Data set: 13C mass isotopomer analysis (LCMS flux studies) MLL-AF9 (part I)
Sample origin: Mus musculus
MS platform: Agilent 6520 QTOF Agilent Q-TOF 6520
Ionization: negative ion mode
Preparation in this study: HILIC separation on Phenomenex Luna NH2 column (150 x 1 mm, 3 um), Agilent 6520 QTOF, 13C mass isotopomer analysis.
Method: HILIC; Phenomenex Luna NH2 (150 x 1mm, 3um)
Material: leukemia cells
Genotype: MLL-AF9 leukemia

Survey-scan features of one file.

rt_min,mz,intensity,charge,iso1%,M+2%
2.89,516.343,1.9e3,-,-,-
2.89,915.585,1.7e3,1,47,-
2.89,901.609,1.6e3,1,60,-
2.89,943.616,1.5e3,1,52,-
2.89,249.973,1.2e3,-,-,-
2.91,196.037,4.7e3,-,-,-
2.91,717.473,4.2e3,1,47,-
2.91,604.460,4.1e3,1,47,-
2.91,490.332,3.3e3,1,37,-
2.91,889.572,2.2e3,1,61,-
2.91,140.012,1.9e3,-,-,-
2.91,534.352,1.8e3,-,-,-
2.91,323.169,1.7e3,-,-,-
2.91,875.604,1.6e3,-,-,-
2.91,959.611,1.5e3,-,-,-
2.91,785.520,1.4e3,-,-,-
2.91,526.216,1.3e3,-,-,-
2.92,465.156,4.0e3,-,-,-
2.92,554.239,2.8e3,-,-,-
2.92,662.538,1.4e3,-,-,-
2.92,766.522,1.4e3,-,-,-
2.92,691.462,1.2e3,-,-,-
2.94,510.234,4.9e3,1,25,38
2.94,961.626,4.8e3,1,52,19
2.94,451.323,4.1e3,-,-,-
2.94,933.595,4.0e3,1,44,-
2.94,522.276,3.3e3,-,-,-
2.94,345.091,1.8e3,-,-,-
2.96,223.099,3.4e3,-,-,-
2.96,945.633,3.0e3,1,62,28
2.96,282.039,2.6e3,-,-,-
2.96,274.050,1.4e3,-,-,-
2.96,277.179,1.3e3,-,-,-
2.97,619.462,1.7e3,-,-,-
2.97,871.552,1.5e3,1,52,-
2.97,574.452,1.3e3,-,-,-
2.99,424.248,2.1e3,-,-,-
2.99,777.541,1.4e3,-,-,-
2.99,269.054,1.2e3,-,-,-
3.01,618.477,4.2e3,-,-,-
3.01,355.282,2.3e3,-,-,-
3.01,706.512,1.2e3,-,-,-
3.02,730.512,4.1e3,1,51,-
3.04,731.505,2.5e3,-,-,-
3.04,508.336,2.2e3,-,-,-
3.04,564.347,1.9e3,-,-,-
3.04,704.522,1.3e3,-,-,-
3.06,848.634,2.8e3,-,-,-
3.06,535.345,2.7e3,-,-,-
3.06,249.151,2.4e3,-,-,-
3.06,384.259,2.2e3,-,-,-
3.06,670.622,2.2e3,-,-,-
3.06,365.245,1.9e3,1,31,-
3.06,811.547,1.6e3,-,-,-
3.06,196.040,1.5e3,-,-,-
3.06,377.249,1.4e3,-,-,-
3.06,786.534,1.4e3,-,-,-
3.07,358.244,3.3e3,-,-,-
3.07,535.340,2.6e3,-,-,-
3.07,732.517,2.4e3,-,-,-
3.07,703.544,2.1e3,-,-,-
3.07,408.251,2.0e3,-,-,-
3.07,371.279,2.0e3,-,-,-
3.07,506.329,1.7e3,-,-,-
3.07,499.363,1.6e3,-,-,-
3.07,754.530,1.6e3,-,-,-
3.07,372.262,1.6e3,-,-,-
3.09,329.257,4.7e3,1,24,-
3.09,368.253,2.5e3,-,-,-
3.09,710.493,1.8e3,-,-,-
3.09,763.512,1.7e3,1,69,-
3.09,537.338,1.5e3,-,-,-
3.09,517.148,1.4e3,-,-,-
3.09,790.561,1.4e3,-,-,-
3.09,536.359,1.4e3,-,-,-
3.11,465.160,4.2e3,-,-,-
3.11,358.241,3.5e3,-,-,-
3.11,406.254,3.2e3,-,-,-
3.11,325.293,2.5e3,-,-,-
3.11,331.261,2.1e3,-,-,-
3.11,496.302,1.5e3,-,-,-
3.11,377.242,1.4e3,-,-,-
3.11,521.327,1.4e3,-,-,-
3.11,777.555,1.2e3,-,-,-
3.12,370.277,4.8e3,-,-,-
3.12,709.505,3.8e3,-,-,-
3.12,756.521,3.2e3,1,71,-
3.12,733.542,2.3e3,1,56,-
3.12,331.265,2.2e3,-,-,-
3.12,372.265,2.0e3,-,-,-
3.12,289.061,1.8e3,-,-,-
3.12,588.466,1.7e3,-,-,-
3.12,154.946,1.3e3,-,-,-
3.12,339.324,1.2e3,-,-,-
3.14,736.514,4.1e3,-,-,-
3.14,522.318,2.6e3,1,44,-
3.14,784.524,1.9e3,-,-,-
3.14,518.358,1.9e3,-,-,-
3.14,261.058,1.4e3,-,-,-
3.14,330.918,1.3e3,-,-,-
